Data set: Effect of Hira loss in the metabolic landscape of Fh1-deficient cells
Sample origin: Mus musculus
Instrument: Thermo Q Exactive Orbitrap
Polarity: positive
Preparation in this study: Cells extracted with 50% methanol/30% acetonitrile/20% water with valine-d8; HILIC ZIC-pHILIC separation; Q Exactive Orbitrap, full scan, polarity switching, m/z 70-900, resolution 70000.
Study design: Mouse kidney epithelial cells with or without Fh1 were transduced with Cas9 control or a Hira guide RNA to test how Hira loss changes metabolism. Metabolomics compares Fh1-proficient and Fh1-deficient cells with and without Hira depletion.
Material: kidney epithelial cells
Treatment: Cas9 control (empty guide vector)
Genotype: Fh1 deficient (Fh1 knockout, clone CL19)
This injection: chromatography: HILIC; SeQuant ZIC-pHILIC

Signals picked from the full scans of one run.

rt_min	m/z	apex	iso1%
14.87	74.097	2.2e6	-
14.87	74.060	1.5e6	-
14.87	111.117	1.3e6	-
14.87	86.060	1.2e6	-
14.87	88.112	8.9e5	-
14.87	126.055	8.7e5	-
14.87	92.071	7.3e5	-
14.87	98.984	6.8e5	-
14.87	128.071	6.7e5	-
14.87	135.101	5.8e5	-
14.87	141.066	5.2e5	-
14.87	146.081	4.6e5	-
14.87	151.096	4.3e5	-
14.87	100.076	4.0e5	-
14.87	127.086	3.9e5	-
14.87	172.097	3.7e5	-
14.87	139.018	3.7e5	-
14.87	102.055	3.7e5	-
14.87	149.117	3.7e5	-
14.87	109.076	3.6e5	-
14.87	97.040	3.5e5	-
14.87	212.118	3.4e5	-
14.87	180.086	3.4e5	-
14.87	117.091	3.1e5	-
14.87	100.039	2.9e5	-
14.87	138.066	2.9e5	-
14.87	86.096	2.8e5	-
14.87	110.060	2.6e5	-
14.87	151.050	2.4e5	-
14.87	247.226	2.2e5	-
14.87	87.044	2.1e5	-
14.87	96.044	2.0e5	-
14.91	299.162	2.3e5	-
14.93	830.945	2.1e5	-
14.95	217.107	5.0e5	-
14.97	710.221	2.5e5	-
14.97	285.183	1.9e5	-
14.99	213.094	1.5e6	-
14.99	70.064	1.9e5	-
15.01	212.112	6.6e5	-
15.01	706.369	4.9e5	-
15.01	102.091	4.1e5	-
15.01	122.081	2.9e5	-
15.01	202.180	2.8e5	-
15.01	197.101	2.7e5	-
15.01	137.115	2.6e5	-
15.01	169.097	2.4e5	-
15.01	830.861	2.4e5	-
15.01	172.133	2.2e5	-
15.01	254.994	2.1e5	-
15.01	173.092	2.0e5	-
15.02	157.170	1.1e6	-
15.02	149.023	1.0e6	-
15.02	116.071	9.9e5	-
15.02	158.092	8.9e5	-
15.02	130.097	7.5e5	-
15.02	212.115	4.0e5	-
15.02	161.092	3.6e5	-
15.02	156.138	3.5e5	-
15.02	183.101	3.0e5	-
15.02	123.040	2.9e5	-
15.02	164.067	2.9e5	-
15.02	70.065	2.7e5	-
15.02	831.276	2.5e5	-
15.02	779.516	2.3e5	-
15.02	151.086	2.2e5	-
15.04	597.293	2.2e5	-
15.08	81.017	2.1e5	-
15.10	252.163	9.2e5	35
15.10	831.026	4.6e5	-
15.10	127.098	3.4e5	-
15.12	212.131	2.4e5	-
15.12	620.197	2.1e5	-
15.14	212.071	3.3e5	-
15.16	224.185	2.2e5	-
15.18	246.133	2.6e5	-
15.18	212.120	2.4e5	-
15.20	189.134	1.3e6	-
15.20	714.806	2.2e5	-
15.22	168.069	3.6e5	-
15.24	98.984	6.3e5	-
15.26	271.165	1.9e5	-
15.28	88.076	2.2e6	-
15.28	212.073	2.9e5	-
15.28	91.054	2.9e5	-
15.28	618.448	2.2e5	-
15.28	152.128	2.2e5	-
15.28	176.092	2.0e5	-
15.30	374.062	4.3e5	-
15.30	709.933	3.6e5	-
15.30	428.275	3.6e5	-
15.30	180.086	2.5e5	-
15.30	151.032	2.3e5	-
15.30	199.108	2.1e5	-
15.30	158.096	2.0e5	-
15.30	236.112	1.9e5	-
15.32	168.113	2.7e5	-
15.32	187.096	1.9e5	-
15.34	617.821	4.5e5	-
15.34	830.944	3.7e5	-
15.34	291.640	2.9e5	-
15.34	155.081	2.0e5	-
15.36	328.011	1.7e6	-
15.36	709.790	2.7e5	-
15.36	831.110	2.4e5	-
15.36	258.153	2.0e5	-
15.38	252.997	1.1e6	-
15.38	212.115	2.9e5	-
15.41	262.143	2.0e5	-
15.51	102.128	1.2e6	-
15.51	212.081	7.2e5	-
15.53	617.695	3.1e5	-
15.59	88.076	1.9e6	4
15.59	212.060	2.3e5	-
15.61	90.091	1.4e6	4
15.63	213.094	1.4e6	-
15.63	239.139	1.3e6	-
15.63	618.072	4.0e5	-
15.63	82.053	1.9e5	-
15.65	279.159	8.1e5	-
15.67	617.948	5.1e5	-
15.67	235.154	3.2e5	-
15.67	198.124	3.2e5	-
15.67	710.077	3.1e5	-
15.67	360.047	3.1e5	-
15.67	710.363	2.7e5	-
15.67	151.050	1.9e5	-
15.69	438.178	1.9e5	-
15.71	88.076	1.9e6	-
15.73	348.028	2.6e5	-
15.73	828.086	2.1e5	-
15.75	505.221	2.2e5	-
15.75	432.279	2.0e5	-
15.77	705.937	2.7e5	-
15.77	831.198	2.1e5	-
15.77	171.076	2.0e5	-
15.79	212.075	3.4e5	-
15.79	212.118	2.4e5	-
15.80	212.087	1.8e6	-
15.80	253.179	2.9e5	-
15.80	621.317	2.4e5	-
15.82	88.076	2.1e6	-
15.84	300.645	3.4e5	-
15.84	316.161	2.5e5	-
15.84	299.162	2.2e5	-
15.84	187.097	2.2e5	-
15.86	618.449	2.1e5	-
15.88	212.115	3.3e5	-
15.90	98.983	7.2e5	-
15.90	399.144	5.4e5	-
15.90	236.112	2.6e5	-
15.94	828.088	2.8e5	-
15.96	183.078	2.9e5	-
16.00	380.173	2.3e5	-
16.00	212.128	2.0e5	-
16.00	151.032	1.9e5	-
16.02	358.050	3.1e5	-
16.02	710.076	2.2e5	-
16.02	830.945	2.0e5	-
16.06	74.060	9.5e5	-
16.06	617.821	3.1e5	-
16.08	257.933	9.0e5	-
16.10	220.182	2.5e5	-
16.12	136.112	2.1e6	-
16.12	90.091	1.9e6	-
16.12	102.128	1.6e6	-
16.12	143.081	1.6e6	-
16.12	200.173	5.0e5	-
16.12	177.054	3.8e5	-
16.12	117.091	2.6e5	-
16.14	74.097	1.6e6	-
16.16	346.031	8.4e5	-
16.16	709.932	2.2e5	-
16.18	223.096	2.5e5	-
16.18	261.121	2.1e5	-
16.20	337.898	1.4e6	-
16.20	354.925	3.9e5	-
16.20	342.854	2.8e5	-
16.20	190.050	2.3e5	-
16.22	364.836	2.1e5	-
16.23	213.094	1.2e6	-
16.23	618.198	4.4e5	-
16.23	706.081	3.6e5	-
16.23	705.938	2.6e5	-
16.25	372.065	4.5e5	-
16.27	149.071	3.4e5	-
16.29	125.090	2.1e5	-
16.31	271.143	2.3e5	-
16.35	300.194	4.9e5	-
16.35	262.907	2.5e5	-
16.37	72.081	9.0e5	-
16.39	218.186	5.3e5	-
16.39	172.133	1.9e5	-
16.45	447.160	1.9e5	-
16.47	288.225	3.6e5	-
16.47	193.095	2.4e5	-
16.47	232.118	2.0e5	-
16.49	124.087	2.2e6	-
16.49	344.034	8.4e5	-
16.49	656.251	5.3e5	-
